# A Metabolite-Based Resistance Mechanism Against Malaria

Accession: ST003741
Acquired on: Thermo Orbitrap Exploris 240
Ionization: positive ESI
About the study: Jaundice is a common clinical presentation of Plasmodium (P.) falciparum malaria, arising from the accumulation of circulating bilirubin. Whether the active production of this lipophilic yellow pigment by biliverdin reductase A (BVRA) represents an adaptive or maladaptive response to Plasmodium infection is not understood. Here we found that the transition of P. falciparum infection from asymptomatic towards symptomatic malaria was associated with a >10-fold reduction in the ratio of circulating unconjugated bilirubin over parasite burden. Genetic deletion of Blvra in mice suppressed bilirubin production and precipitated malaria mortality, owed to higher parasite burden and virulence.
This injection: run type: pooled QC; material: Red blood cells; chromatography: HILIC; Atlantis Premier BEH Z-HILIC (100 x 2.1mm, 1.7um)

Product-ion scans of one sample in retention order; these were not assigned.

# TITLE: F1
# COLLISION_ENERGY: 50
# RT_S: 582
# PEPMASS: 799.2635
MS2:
(94.474, 802); (147.909, 900); (165.389, 860); (173.833, 890);
(680.425, 999)

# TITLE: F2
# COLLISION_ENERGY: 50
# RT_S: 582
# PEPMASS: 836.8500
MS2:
(94.233, 213); (120.268, 230); (168.730, 233); (239.106, 999);
(241.102, 235); (247.813, 228)

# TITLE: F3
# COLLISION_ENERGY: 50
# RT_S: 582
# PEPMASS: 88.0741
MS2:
(43.018, 303); (69.231, 144); (69.288, 167); (70.065, 460);
(88.076, 999)

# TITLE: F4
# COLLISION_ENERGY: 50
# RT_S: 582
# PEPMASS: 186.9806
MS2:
(46.433, 344); (58.820, 393); (113.668, 370); (114.475, 352);
(118.968, 824); (119.975, 999); (123.487, 393); (123.615, 344);
(163.913, 457); (175.275, 370)

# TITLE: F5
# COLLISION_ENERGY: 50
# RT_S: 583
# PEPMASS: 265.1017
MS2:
(89.119, 41); (114.072, 180); (241.876, 46); (247.092, 999)

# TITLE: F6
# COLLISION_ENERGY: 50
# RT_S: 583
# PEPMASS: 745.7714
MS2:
(261.088, 999); (277.062, 744); (469.189, 582)

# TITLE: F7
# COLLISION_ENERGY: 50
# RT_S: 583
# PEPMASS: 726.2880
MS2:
(114.149, 476); (186.212, 418); (239.107, 999); (261.076, 762);
(524.607, 428)

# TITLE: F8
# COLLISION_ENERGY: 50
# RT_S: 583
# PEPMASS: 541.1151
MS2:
(128.095, 133); (189.170, 108); (303.017, 999); (541.117, 155)

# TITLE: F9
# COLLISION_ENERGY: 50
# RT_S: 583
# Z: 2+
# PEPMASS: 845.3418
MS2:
(153.665, 176); (171.680, 180); (239.105, 999); (244.412, 179);
(261.088, 606); (400.157, 193); (458.544, 171); (585.939, 193);
(823.179, 195)

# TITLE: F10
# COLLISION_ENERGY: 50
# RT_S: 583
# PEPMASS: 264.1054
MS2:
(113.076, 181); (235.037, 164); (246.095, 999)

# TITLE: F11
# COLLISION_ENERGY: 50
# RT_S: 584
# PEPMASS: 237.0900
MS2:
(62.095, 186); (97.076, 738); (128.095, 999); (192.056, 214)

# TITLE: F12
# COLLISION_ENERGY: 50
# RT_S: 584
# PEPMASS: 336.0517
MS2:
(52.913, 912); (55.206, 906); (58.820, 817); (70.357, 945);
(97.668, 966); (107.967, 999); (178.922, 946); (253.323, 941)

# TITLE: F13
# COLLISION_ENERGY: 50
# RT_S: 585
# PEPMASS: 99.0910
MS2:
(41.169, 900); (60.340, 874); (65.216, 918); (89.343, 808);
(91.314, 773); (93.135, 999)

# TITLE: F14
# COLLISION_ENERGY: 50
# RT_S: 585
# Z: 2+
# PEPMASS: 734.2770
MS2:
(228.424, 58); (239.106, 999); (239.136, 76); (277.052, 563);
(282.154, 68); (295.064, 93); (318.081, 82); (322.102, 61);
(515.150, 718)

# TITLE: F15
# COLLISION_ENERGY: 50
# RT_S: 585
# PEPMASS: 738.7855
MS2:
(157.133, 51); (261.088, 999); (262.091, 343); (263.085, 140)

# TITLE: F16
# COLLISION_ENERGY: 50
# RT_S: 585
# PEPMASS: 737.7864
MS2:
(157.134, 40); (261.088, 999); (262.091, 64)

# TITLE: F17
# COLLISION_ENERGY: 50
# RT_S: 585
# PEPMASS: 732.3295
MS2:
(94.027, 865); (94.079, 999); (105.058, 828); (278.990, 841);
(461.800, 881); (470.382, 940); (547.724, 866)

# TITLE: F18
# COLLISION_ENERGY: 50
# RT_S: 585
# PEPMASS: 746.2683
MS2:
(83.568, 441); (86.398, 385); (86.831, 386); (128.718, 360);
(261.089, 999); (288.792, 537)

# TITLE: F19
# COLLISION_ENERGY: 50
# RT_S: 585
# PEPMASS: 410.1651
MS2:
(137.459, 725); (161.869, 661); (239.108, 999)

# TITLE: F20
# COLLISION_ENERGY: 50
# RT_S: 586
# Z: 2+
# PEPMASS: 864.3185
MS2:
(153.167, 54); (209.582, 54); (261.088, 999); (262.092, 73);
(277.062, 609); (300.115, 58); (499.189, 99); (902.795, 62)

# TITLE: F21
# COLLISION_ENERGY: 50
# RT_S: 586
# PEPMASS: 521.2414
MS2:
(114.175, 82); (283.070, 999); (407.920, 87)

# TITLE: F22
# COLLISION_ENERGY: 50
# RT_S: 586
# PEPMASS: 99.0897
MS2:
(51.971, 770); (58.065, 999); (86.875, 734); (99.092, 911)

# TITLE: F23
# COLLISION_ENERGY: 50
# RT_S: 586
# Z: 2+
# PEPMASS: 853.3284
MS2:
(189.201, 178); (217.215, 194); (219.028, 177); (239.104, 999);
(277.060, 382); (324.328, 178); (373.380, 207); (386.796, 174);
(515.153, 225); (562.163, 194); (649.389, 171); (719.941, 231)

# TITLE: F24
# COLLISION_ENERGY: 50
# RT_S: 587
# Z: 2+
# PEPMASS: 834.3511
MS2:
(239.107, 999); (404.245, 405); (422.297, 457); (610.721, 370);
(685.403, 354); (829.891, 453)

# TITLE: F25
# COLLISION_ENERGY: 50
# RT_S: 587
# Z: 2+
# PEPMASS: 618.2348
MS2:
(261.088, 999); (336.664, 305); (363.507, 304); (439.719, 335);
(703.117, 365); (851.777, 360); (952.176, 347)

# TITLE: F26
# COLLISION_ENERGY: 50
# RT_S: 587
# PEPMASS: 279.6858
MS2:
(58.002, 400); (58.065, 907); (84.081, 999); (129.904, 434);
(183.149, 584)

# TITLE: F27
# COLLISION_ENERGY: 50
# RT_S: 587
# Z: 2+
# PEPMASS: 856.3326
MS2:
(164.211, 341); (261.088, 999); (284.998, 356); (307.958, 400);
(371.075, 335); (382.576, 344); (396.651, 321); (518.314, 399);
(522.523, 478); (706.044, 383); (1014.509, 352); (1256.851, 451);
(1287.324, 410)

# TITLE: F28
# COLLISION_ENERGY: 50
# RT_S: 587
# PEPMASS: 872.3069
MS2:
(216.024, 289); (277.062, 999); (288.101, 319); (394.969, 337)

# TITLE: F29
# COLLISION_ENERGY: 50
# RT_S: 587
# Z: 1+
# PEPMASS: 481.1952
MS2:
(214.923, 223); (239.106, 244); (240.111, 277); (241.104, 999);
(286.107, 264); (298.123, 234); (472.503, 240)

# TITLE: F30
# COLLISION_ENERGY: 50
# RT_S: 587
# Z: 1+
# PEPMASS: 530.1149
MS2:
(90.032, 200); (157.134, 232); (157.188, 197); (262.006, 999);
(292.025, 962); (293.026, 513)

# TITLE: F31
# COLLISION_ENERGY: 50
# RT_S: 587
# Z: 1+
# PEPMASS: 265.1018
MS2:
(114.072, 167); (129.905, 86); (215.078, 69); (247.091, 999)

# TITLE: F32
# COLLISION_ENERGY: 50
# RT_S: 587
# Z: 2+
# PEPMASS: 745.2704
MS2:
(181.652, 412); (217.684, 368); (261.088, 999); (277.060, 581);
(337.921, 347); (780.127, 381)

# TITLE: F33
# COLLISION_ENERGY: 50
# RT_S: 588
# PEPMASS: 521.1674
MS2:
(139.822, 32); (153.178, 28); (233.287, 24); (261.090, 76);
(283.070, 999)

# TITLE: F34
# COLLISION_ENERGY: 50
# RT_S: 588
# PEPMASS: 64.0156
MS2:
(44.404, 799); (44.838, 832); (57.661, 702); (57.693, 820);
(62.317, 999)

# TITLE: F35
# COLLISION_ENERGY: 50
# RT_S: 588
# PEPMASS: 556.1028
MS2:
(207.031, 75); (261.088, 999); (317.007, 121); (318.005, 604);
(556.103, 173)

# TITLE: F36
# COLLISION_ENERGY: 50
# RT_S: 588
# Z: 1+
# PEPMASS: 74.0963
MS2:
(46.065, 122); (74.096, 999)

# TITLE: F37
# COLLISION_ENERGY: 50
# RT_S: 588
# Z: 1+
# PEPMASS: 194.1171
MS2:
(58.065, 286); (107.049, 281); (135.044, 999); (194.117, 572)

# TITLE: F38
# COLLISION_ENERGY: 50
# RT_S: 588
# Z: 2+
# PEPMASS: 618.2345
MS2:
(128.431, 830); (270.470, 902); (338.816, 939); (1141.508, 999)

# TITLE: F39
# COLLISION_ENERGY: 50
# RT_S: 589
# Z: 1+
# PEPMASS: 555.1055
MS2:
(73.091, 144); (102.704, 155); (105.191, 159); (130.233, 158);
(317.006, 999)

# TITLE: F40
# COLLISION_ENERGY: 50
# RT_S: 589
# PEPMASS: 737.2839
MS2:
(157.134, 53); (261.088, 999)
